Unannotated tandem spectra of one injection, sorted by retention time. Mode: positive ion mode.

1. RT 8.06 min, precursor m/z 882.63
mz,intensity
882.626,948
881.623,999

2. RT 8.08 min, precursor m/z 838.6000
mz,intensity
838.596,999
64.012,21

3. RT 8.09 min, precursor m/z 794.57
mz,intensity
794.571,813
793.568,999

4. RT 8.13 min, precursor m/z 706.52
mz,intensity
706.516,835
705.513,999

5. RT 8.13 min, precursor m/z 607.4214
mz,intensity
178.058,178
177.055,999
146.032,53
145.029,366
117.034,31
57.071,21

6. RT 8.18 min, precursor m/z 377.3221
mz,intensity
377.322,143
253.196,48
252.188,114
251.180,84
237.165,44
211.149,45
199.149,37
197.134,51
183.118,67
171.118,49
159.117,175
157.102,281
121.102,43
109.102,74
107.086,53
95.086,66
83.086,253
81.071,190
69.071,999
63.887,51
57.071,174
55.055,39

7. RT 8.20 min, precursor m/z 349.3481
mz,intensity
331.338,73
149.133,127
137.133,67
135.118,273
123.118,231
121.102,290
111.118,292
109.102,490
107.086,178
97.102,767
97.066,67
95.086,836
93.071,160
85.102,150
83.086,834
81.071,701
79.055,75
71.086,278
69.071,999
67.055,374
57.071,408
55.055,381

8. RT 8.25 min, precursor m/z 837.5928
mz,intensity
837.587,999
64.249,27

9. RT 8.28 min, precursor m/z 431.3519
mz,intensity
431.352,364
312.298,350
311.295,999
149.133,321
147.117,335
135.117,582
133.101,349
127.075,350
121.101,407
119.086,342
109.102,574
107.086,482
105.070,297
97.102,425
95.086,909
93.070,400
85.102,600
83.086,498
81.070,822
71.086,832
69.071,775
57.071,851

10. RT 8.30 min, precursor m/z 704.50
mz,intensity
704.503,999
645.470,7
420.234,11
419.229,34

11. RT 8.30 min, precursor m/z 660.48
mz,intensity
660.477,999
376.206,6
375.200,30
89.061,6

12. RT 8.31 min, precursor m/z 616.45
mz,intensity
616.452,999
335.221,11
331.175,35
195.101,9

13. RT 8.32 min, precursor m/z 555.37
mz,intensity
555.362,93
331.989,66
177.244,49
167.150,52
96.768,122
75.195,49
63.829,999
63.825,198

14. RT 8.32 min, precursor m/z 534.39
mz,intensity
178.060,163
177.056,999
149.061,20
146.033,59
145.030,444
117.035,38

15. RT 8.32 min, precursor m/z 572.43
mz,intensity
572.424,999
288.152,7
287.148,34

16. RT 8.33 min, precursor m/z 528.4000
mz,intensity
528.397,999
243.121,31
63.955,19

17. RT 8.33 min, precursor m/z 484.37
mz,intensity
484.370,999
199.095,18
63.893,10
63.889,25

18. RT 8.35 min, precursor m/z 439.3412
mz,intensity
439.341,999
191.181,6
189.166,6
149.133,7
135.118,16
133.102,8
123.118,8
121.102,13
119.087,5
109.102,17
107.087,16
95.086,24
89.061,6
83.086,13
81.071,19
69.071,28
57.071,15
55.055,5

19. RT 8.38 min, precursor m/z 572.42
mz,intensity
572.423,999
288.150,10
287.147,38
95.086,10
93.071,11
89.060,18
83.086,11
81.071,18
67.055,14

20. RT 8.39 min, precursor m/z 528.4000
mz,intensity
528.397,999
243.121,27
89.060,19

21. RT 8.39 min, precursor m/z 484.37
mz,intensity
484.370,999
201.092,17
199.095,9
95.086,19
89.060,23
81.071,15
69.071,9
57.071,9

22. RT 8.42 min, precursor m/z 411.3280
mz,intensity
411.327,604
269.189,78
268.184,364
211.149,59
173.097,131
147.118,79
133.103,84
125.133,83
121.102,60
119.086,60
109.102,72
107.086,106
97.102,67
97.066,81
95.087,145
93.071,81
83.087,304
81.071,165
71.086,60
69.071,999
57.071,216
55.055,80

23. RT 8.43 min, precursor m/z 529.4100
mz,intensity
529.412,999
167.072,9
95.087,6
89.061,11
81.071,5
71.087,6

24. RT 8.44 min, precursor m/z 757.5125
mz,intensity
740.504,167
739.501,655
697.489,295
671.439,156
665.464,160
629.426,120
599.417,202
597.402,81
577.396,74
575.377,340
571.385,95
559.384,394
558.368,171
557.365,999
545.369,83
517.374,136
515.357,302
475.216,193
433.206,84
295.100,236
293.084,278
121.103,73

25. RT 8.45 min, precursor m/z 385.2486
mz,intensity
385.249,314
274.125,59
273.122,999
231.100,20
160.996,764
118.974,63
102.013,403
71.087,47
57.071,36

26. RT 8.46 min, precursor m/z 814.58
mz,intensity
537.280,47
536.277,479
535.273,999
534.266,247
508.282,37
507.281,95
497.327,74
462.241,74
461.236,74
448.221,27
447.220,53
435.258,31
341.175,24

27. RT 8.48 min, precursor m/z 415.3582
mz,intensity
415.359,513
397.347,634
175.112,671
159.117,340
157.101,301
149.133,273
149.096,296
147.117,310
135.117,286
133.102,269
123.117,322
121.102,291
109.102,491
107.086,338
97.102,546
95.086,999
83.086,499
81.071,848
71.086,394
69.071,387
57.071,518
55.055,253

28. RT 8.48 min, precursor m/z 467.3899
mz,intensity
269.226,170
203.071,149
175.148,252
163.148,175
161.133,258
149.133,309
147.117,280
137.133,425
135.117,470
133.101,315
123.117,399
121.101,422
119.086,201
109.102,999
107.086,461
95.086,923
93.070,185
89.060,205
81.070,587
69.071,206
67.055,332
57.071,254

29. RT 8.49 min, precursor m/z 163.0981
mz,intensity
163.098,999
146.071,50
140.082,57
136.087,412
123.079,76
122.072,981
121.076,77
121.064,88
120.056,58
113.964,51
110.072,28
107.086,38
107.061,29
98.072,24
97.077,46
95.061,129
82.053,35
81.045,744
68.050,38
54.035,891

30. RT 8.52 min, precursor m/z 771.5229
mz,intensity
468.357,136
467.353,999
328.163,21
327.159,262
89.061,37

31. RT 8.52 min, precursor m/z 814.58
mz,intensity
537.281,44
536.277,475
535.274,999
534.266,234
508.283,41
507.281,88
462.241,78
461.236,91
448.223,29
447.220,56
435.257,29

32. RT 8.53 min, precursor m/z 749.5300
mz,intensity
749.539,271
670.493,42
669.489,42
427.355,142
426.351,262
225.129,39
217.123,73
213.128,36
205.123,88
204.114,89
203.108,223
191.107,61
189.092,81
185.097,36
177.092,77
176.084,39
166.095,126
165.092,999
164.084,46
151.076,69
95.087,40
69.071,56

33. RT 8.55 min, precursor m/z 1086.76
mz,intensity
1086.756,999
1085.754,879

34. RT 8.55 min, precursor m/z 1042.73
mz,intensity
1042.730,999
1041.727,940

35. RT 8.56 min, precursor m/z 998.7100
mz,intensity
998.710,999
997.707,934

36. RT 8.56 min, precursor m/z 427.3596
mz,intensity
427.357,57
409.348,46
271.206,39
253.195,31
175.112,42
165.091,71
159.118,28
147.117,26
145.101,27
133.102,26
109.102,41
107.086,33
97.102,117
95.086,58
93.071,28
84.090,30
83.086,999
81.071,124
71.086,85
69.071,354
57.071,128
55.055,260

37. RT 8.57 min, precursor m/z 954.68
mz,intensity
954.680,999
953.677,981
953.276,7

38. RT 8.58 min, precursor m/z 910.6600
mz,intensity
910.659,999
909.656,832

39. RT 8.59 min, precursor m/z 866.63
mz,intensity
866.630,999
865.626,977

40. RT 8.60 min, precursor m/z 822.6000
mz,intensity
822.602,999
821.598,918

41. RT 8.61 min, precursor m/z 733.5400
mz,intensity
733.544,999
673.503,21
654.495,37
653.495,52
427.354,95
426.350,174
271.169,40
217.123,46
205.123,59
204.113,46
203.107,133
201.092,22
191.107,33
189.091,36
177.091,52
175.075,22
166.095,82
165.091,639
151.076,39
83.086,22
81.071,21
69.071,41

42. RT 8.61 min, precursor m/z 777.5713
mz,intensity
777.571,999
165.092,17

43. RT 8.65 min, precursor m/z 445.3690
mz,intensity
417.372,124
203.144,104
203.107,180
191.107,105
189.128,156
189.091,103
177.091,149
175.112,108
165.091,999
151.076,210
139.076,143
137.060,303
109.102,154
97.102,185
95.086,157
85.102,163
83.086,293
81.071,205
71.086,270
69.071,385
57.071,406
55.055,139

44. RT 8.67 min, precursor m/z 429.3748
mz,intensity
411.364,528
229.160,244
175.113,670
159.118,336
149.133,241
149.097,358
147.118,319
133.102,302
123.118,320
121.102,314
119.086,265
111.118,323
109.102,411
107.086,365
97.102,409
95.086,999
85.102,427
83.086,378
81.071,686
71.086,577
69.071,741
57.071,489

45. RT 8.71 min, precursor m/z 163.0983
mz,intensity
163.098,990
146.072,48
140.082,42
136.087,480
123.081,53
122.072,999
121.077,67
121.064,79
120.056,39
113.964,40
110.072,28
109.076,21
107.061,36
98.072,26
97.077,50
95.061,139
83.061,30
82.053,42
81.045,681
80.038,29
68.050,31
54.035,956

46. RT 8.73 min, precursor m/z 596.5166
mz,intensity
317.211,60
177.114,36
133.087,249
126.104,22
117.092,22
111.118,33
97.103,45
89.061,999
87.045,41
85.103,200
83.087,64
81.071,26
73.066,63
71.087,284
69.071,51
57.071,295

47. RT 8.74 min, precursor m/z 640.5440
mz,intensity
361.237,25
177.114,31
133.087,240
117.092,35
97.103,62
89.061,999
87.045,52
85.103,203
83.087,39
73.066,55
71.087,299
69.071,55
57.071,306

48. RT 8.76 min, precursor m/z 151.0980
mz,intensity
151.098,999
135.092,44
134.071,128
124.087,158
123.092,29
123.082,30
122.072,52
111.080,701
110.072,524
109.077,169
107.061,38
97.076,37
95.061,38
93.045,38
84.056,65
83.061,100
82.066,54
69.045,139
68.050,135
67.030,58
59.061,27
56.050,27

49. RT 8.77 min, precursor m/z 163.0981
mz,intensity
163.099,999
146.073,49
140.083,51
136.088,475
123.081,59
122.072,931
121.077,60
121.065,86
120.057,36
113.965,47
110.072,21
109.077,23
107.087,24
98.072,23
97.077,46
95.061,110
83.061,24
82.054,39
81.046,682
80.038,36
68.051,34
54.035,852

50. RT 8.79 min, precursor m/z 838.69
mz,intensity
838.692,999
554.408,18
553.408,31
95.086,6
85.077,12

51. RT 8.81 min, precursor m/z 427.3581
mz,intensity
271.207,36
253.195,28
203.107,22
165.091,83
159.117,24
147.117,23
135.117,22
123.117,25
123.081,31
121.102,23
109.102,32
107.086,28
97.102,123
95.086,53
93.070,23
84.090,33
83.086,999
81.071,84
71.086,70
69.071,350
57.071,151
55.055,265

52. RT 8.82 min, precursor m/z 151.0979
mz,intensity
151.098,999
135.092,30
134.071,121
124.087,174
123.092,31
122.071,49
111.079,661
110.072,504
109.076,171
109.064,25
107.061,33
97.076,46
95.061,45
93.045,34
84.056,66
83.061,101
82.066,45
81.045,26
69.045,120
68.050,132
67.030,65
56.050,29

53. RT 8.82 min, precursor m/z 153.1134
mz,intensity
153.113,999
136.087,435
135.091,55
126.103,36
122.071,46
112.087,677
111.092,270
111.080,139
110.072,213
109.076,116
97.076,61
95.061,230
94.066,41
85.076,152
83.061,55
72.081,37
71.061,79
70.066,160
69.045,36
68.050,106
59.061,63
58.066,39

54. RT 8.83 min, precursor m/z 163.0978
mz,intensity
163.098,999
146.071,48
140.082,54
136.087,466
123.080,62
122.072,907
121.076,59
121.064,83
120.056,41
113.964,69
110.072,28
109.076,24
107.086,22
107.061,22
97.077,47
95.061,120
83.061,22
82.053,36
81.045,613
80.038,31
68.050,33
54.035,725

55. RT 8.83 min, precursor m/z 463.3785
mz,intensity
445.368,290
417.373,148
403.358,165
399.363,145
193.087,135
179.070,215
177.091,999
167.070,155
165.055,232
151.076,174
139.076,464
137.060,223
111.117,179
109.102,149
97.102,242
89.060,229
85.102,190
83.086,300
81.070,153
71.086,322
69.071,430
57.071,428

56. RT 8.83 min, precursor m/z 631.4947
mz,intensity
277.216,174
179.143,999
161.132,208
151.112,197
147.117,173
135.117,599
133.101,248
121.102,400
119.086,204
109.102,331
107.086,459
105.071,186
99.081,513
95.086,674
93.070,677
91.055,178
83.086,235
81.070,926
79.055,387
71.086,561
69.071,267
67.055,582

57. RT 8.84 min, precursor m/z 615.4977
mz,intensity
179.143,140
145.101,133
135.117,155
133.101,182
133.086,361
121.101,192
119.086,158
109.102,179
107.086,223
105.070,154
97.102,156
95.086,406
93.070,268
89.060,999
83.086,189
81.071,525
71.086,301
69.070,256
67.055,304
63.986,394
57.071,180
55.055,152

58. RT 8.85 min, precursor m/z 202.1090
mz,intensity
202.109,192
179.093,60
175.098,50
162.089,56
161.082,999
145.101,26
134.072,57
121.064,48
120.056,177
119.061,30
95.061,29
93.045,54
79.030,51
68.050,26
67.030,21

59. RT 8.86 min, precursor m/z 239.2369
mz,intensity
123.117,69
109.101,333
99.081,24
97.102,149
96.089,23
95.086,820
89.060,117
85.102,257
85.065,62
83.086,345
81.070,556
71.086,628
69.070,329
67.055,428
57.071,999
55.055,197

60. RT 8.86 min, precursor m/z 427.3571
mz,intensity
173.096,385
165.091,999
149.133,240
147.117,211
147.081,265
145.101,231
135.117,357
123.117,245
121.102,227
121.065,505
111.117,311
109.102,423
107.086,252
97.102,542
95.086,664
85.102,538
83.086,622
81.071,567
71.086,736
69.071,888
57.071,699
55.055,247

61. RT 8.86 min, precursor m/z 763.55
mz,intensity
684.507,42
683.504,41
427.354,108
426.350,210
227.107,66
225.128,74
217.122,75
213.128,63
205.122,102
204.113,83
203.107,241
191.107,58
189.091,71
185.096,59
177.091,88
176.083,40
175.076,43
166.095,129
165.091,999
151.076,67
81.071,41
69.071,68

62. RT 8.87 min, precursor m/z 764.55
mz,intensity
684.507,56
428.356,53
427.353,176
426.349,106
227.107,48
226.131,36
225.128,61
217.122,62
213.127,47
205.122,89
204.112,114
203.107,184
191.107,59
189.091,65
185.096,46
177.091,66
175.075,42
166.094,293
165.091,999
151.076,76
81.070,39
69.071,64

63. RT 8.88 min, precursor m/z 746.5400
mz,intensity
313.180,38
271.133,60
240.147,25
239.143,104
227.107,22
205.123,56
191.107,32
185.096,34
177.091,41
166.095,123
165.091,999
151.076,45
95.086,29
89.060,27
83.086,25
81.071,27
69.071,64

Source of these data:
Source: Euphorbiaceae
Instrument: Q-Exactive Plus
Preparation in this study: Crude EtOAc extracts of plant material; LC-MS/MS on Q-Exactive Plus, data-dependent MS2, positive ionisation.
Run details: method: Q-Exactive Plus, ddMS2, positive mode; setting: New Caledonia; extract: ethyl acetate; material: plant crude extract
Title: New Caledonian Euphorbiaceae part2
